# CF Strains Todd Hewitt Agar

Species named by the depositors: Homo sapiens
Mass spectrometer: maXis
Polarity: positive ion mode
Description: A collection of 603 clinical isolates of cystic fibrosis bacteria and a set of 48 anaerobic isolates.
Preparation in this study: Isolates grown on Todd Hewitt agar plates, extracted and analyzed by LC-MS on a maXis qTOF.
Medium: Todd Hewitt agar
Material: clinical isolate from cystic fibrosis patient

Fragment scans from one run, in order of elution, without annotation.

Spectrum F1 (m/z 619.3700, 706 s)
strong (>30%): 619.368
medium (5-30%): 117.091 253.142 513.236 517.424 530.405 558.014 576.832 608.253 617.417

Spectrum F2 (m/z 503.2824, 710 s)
strong (>30%): 503.280
medium (5-30%): 58.066 93.072 162.999 342.009 399.246 411.279 445.971 498.436 501.362

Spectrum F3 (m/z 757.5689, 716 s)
strong (>30%): 757.570
medium (5-30%): 110.068 117.089 167.991 226.953 227.000 229.990 341.185 645.449 646.483

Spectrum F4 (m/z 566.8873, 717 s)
strong (>30%): 226.953
medium (5-30%): 90.977 158.966 162.013 204.058 282.277 288.141 328.343 362.922 450.891

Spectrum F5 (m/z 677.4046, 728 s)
strong (>30%): 677.404
medium (5-30%): 90.974 144.073 174.050 176.063 200.953 252.890 336.923 524.811 616.482

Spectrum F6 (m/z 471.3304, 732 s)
strong (>30%): 469.468 471.335
medium (5-30%): 113.088 161.013 168.004 210.045 226.866 252.951 270.979 385.309

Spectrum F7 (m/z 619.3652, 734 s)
strong (>30%): 619.367
medium (5-30%): 132.102 173.017 226.946 316.087 437.058 573.346 574.469 594.413 616.589

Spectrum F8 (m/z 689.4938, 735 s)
strong (>30%): 689.496
medium (5-30%): 162.995 174.954 216.921 284.911 352.804 524.250 550.506 577.374 578.367

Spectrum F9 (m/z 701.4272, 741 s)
strong (>30%): 226.949
medium (5-30%): 90.978 107.967 158.964 206.135 363.939 461.393 478.235 495.119 701.424

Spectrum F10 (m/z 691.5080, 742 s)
strong (>30%): 689.492 691.508
medium (5-30%): 158.969 175.035 216.916 226.952 290.959 577.375 579.392 689.431

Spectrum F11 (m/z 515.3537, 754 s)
strong (>30%): 90.976 218.914 515.355
medium (5-30%): 118.008 147.141 158.960 175.037 270.262 315.307 513.411

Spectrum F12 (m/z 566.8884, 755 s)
strong (>30%): 158.963 226.952
medium (5-30%): 90.975 132.985 135.003 176.031 282.273 299.302 449.929 564.336

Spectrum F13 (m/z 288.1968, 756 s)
strong (>30%): 175.065 186.055 188.072 288.198
medium (5-30%): 146.059 147.073 176.069 187.059 189.074 286.175

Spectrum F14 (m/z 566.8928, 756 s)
strong (>30%): 158.963 226.952
medium (5-30%): 90.980 216.924 270.984 296.993 298.025 310.307 396.464 459.337

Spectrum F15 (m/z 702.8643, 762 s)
strong (>30%): 226.953
medium (5-30%): 157.117 158.963 177.088 216.928 261.175 325.282 327.027 363.005 395.249

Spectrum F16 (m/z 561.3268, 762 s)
strong (>30%): 559.383 559.516 561.323
medium (5-30%): 156.950 158.959 218.921 226.950 454.106 457.275 515.316

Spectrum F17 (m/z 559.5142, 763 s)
strong (>30%): 559.515
medium (5-30%): 137.025 158.965 162.050 185.980 216.919 219.027 226.952 311.008 514.384

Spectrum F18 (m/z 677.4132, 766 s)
strong (>30%): 677.408
medium (5-30%): 158.961 174.046 175.028 184.887 200.950 223.172 312.047 324.828 336.923

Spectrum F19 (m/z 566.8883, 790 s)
strong (>30%): 158.965 226.951
medium (5-30%): 90.977 162.048 175.032 184.888 218.921 226.878 311.316 362.939

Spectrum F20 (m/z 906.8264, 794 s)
strong (>30%): 226.950 242.283 362.924 430.919 498.902
medium (5-30%): 124.084 243.284 243.940 247.166 566.892
